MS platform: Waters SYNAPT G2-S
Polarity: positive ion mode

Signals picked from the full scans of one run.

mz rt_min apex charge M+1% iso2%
213.241 5.23 1.8e2 - - -
333.025 5.23 1.8e2 - - -
259.253 5.23 1.7e2 - - -
338.339 5.23 1.3e2 - - -
688.193 5.27 4.6e2 - - -
693.186 5.27 3.9e2 - - -
503.109 5.27 3.5e2 - - -
522.597 5.27 2.7e2 - - -
198.195 5.27 2.6e2 - - -
371.227 5.27 2.1e2 - - -
344.278 5.27 2.0e2 - - -
104.992 5.27 2.0e2 - - -
333.055 5.32 3.9e2 - - -
181.108 5.32 3.0e2 - - -
1022.311 5.32 1.9e2 - - -
333.098 5.32 1.7e2 - - -
89.107 5.35 4.5e2 - - -
460.481 5.35 4.0e2 - - -
837.237 5.35 3.1e2 - - -
215.256 5.35 2.4e2 - - -
98.096 5.35 1.6e2 - - -
445.118 5.35 1.3e2 - - -
111.091 5.38 3.8e2 - - -
83.085 5.38 3.0e2 - - -
288.213 5.38 2.9e2 - - -
949.283 5.38 2.4e2 - - -
139.914 5.38 2.2e2 - - -
243.217 5.38 1.7e2 - - -
170.127 5.42 2.8e2 - - -
927.188 5.42 2.6e2 - - -
199.194 5.42 2.4e2 - - -
362.306 5.42 2.3e2 - - -
652.410 5.42 1.8e2 - - -
332.720 5.42 1.3e2 - - -
332.953 5.45 3.2e2 - - -
321.130 5.45 2.5e2 - - -
300.290 5.45 2.0e2 - - -
171.147 5.45 1.7e2 - - -
166.087 5.45 1.7e2 - - -
846.252 5.45 1.7e2 - - -
836.244 5.50 4.1e2 - - -
197.128 5.50 3.3e2 - - -
365.159 5.50 3.2e2 - - -
381.253 5.50 3.1e2 - - -
1130.303 5.50 3.1e2 - - -
427.395 5.50 2.5e2 - - -
171.167 5.50 2.4e2 - - -
259.281 5.50 2.3e2 - - -
332.379 5.50 2.1e2 - - -
365.156 5.54 3.5e2 - - -
270.313 5.54 2.8e2 - - -
332.798 5.54 2.1e2 - - -
854.171 5.54 2.0e2 - - -
552.634 5.54 1.7e2 - - -
58.065 5.54 1.6e2 - - -
688.202 5.57 3.9e2 - - -
1023.301 5.57 2.1e2 - - -
277.102 5.57 2.0e2 - - -
332.963 5.60 2.5e2 - - -
731.138 5.60 2.2e2 - - -
453.210 5.60 2.2e2 - - -
332.979 5.60 1.9e2 - - -
332.587 5.60 1.7e2 - - -
104.992 5.60 1.3e2 - - -
332.936 5.63 2.4e2 - - -
198.194 5.63 2.1e2 - - -
343.294 5.63 2.0e2 - - -
269.232 5.63 2.0e2 - - -
497.477 5.67 3.7e2 - - -
501.279 5.67 2.7e2 - - -
349.330 5.67 1.8e2 - - -
408.358 5.67 1.8e2 - - -
169.096 5.67 1.3e2 - - -
327.201 5.72 2.6e2 - - -
139.122 5.72 2.2e2 - - -
332.579 5.72 1.9e2 - - -
219.187 5.72 1.5e2 - - -
246.236 5.72 1.4e2 - - -
257.234 5.75 4.2e2 - - -
240.226 5.75 3.9e2 - - -
305.158 5.75 3.8e2 - - -
515.234 5.75 2.9e2 - - -
984.266 5.75 2.8e2 - - -
116.106 5.75 2.4e2 - - -
240.234 5.75 2.4e2 - - -
228.268 5.75 1.8e2 - - -
517.245 5.75 1.6e2 - - -
1129.314 5.79 4.1e2 - - -
528.514 5.79 2.8e2 - - -
186.159 5.79 2.6e2 - - -
721.506 5.79 2.3e2 - - -
270.104 5.79 1.9e2 - - -
320.295 5.79 1.8e2 - - -
402.407 5.82 3.9e2 - - -
349.182 5.82 3.8e2 - - -
371.227 5.85 3.6e2 - - -
128.117 5.85 2.8e2 - - -
693.174 5.85 2.7e2 - - -
273.166 5.85 2.6e2 - - -
430.088 5.85 2.2e2 - - -
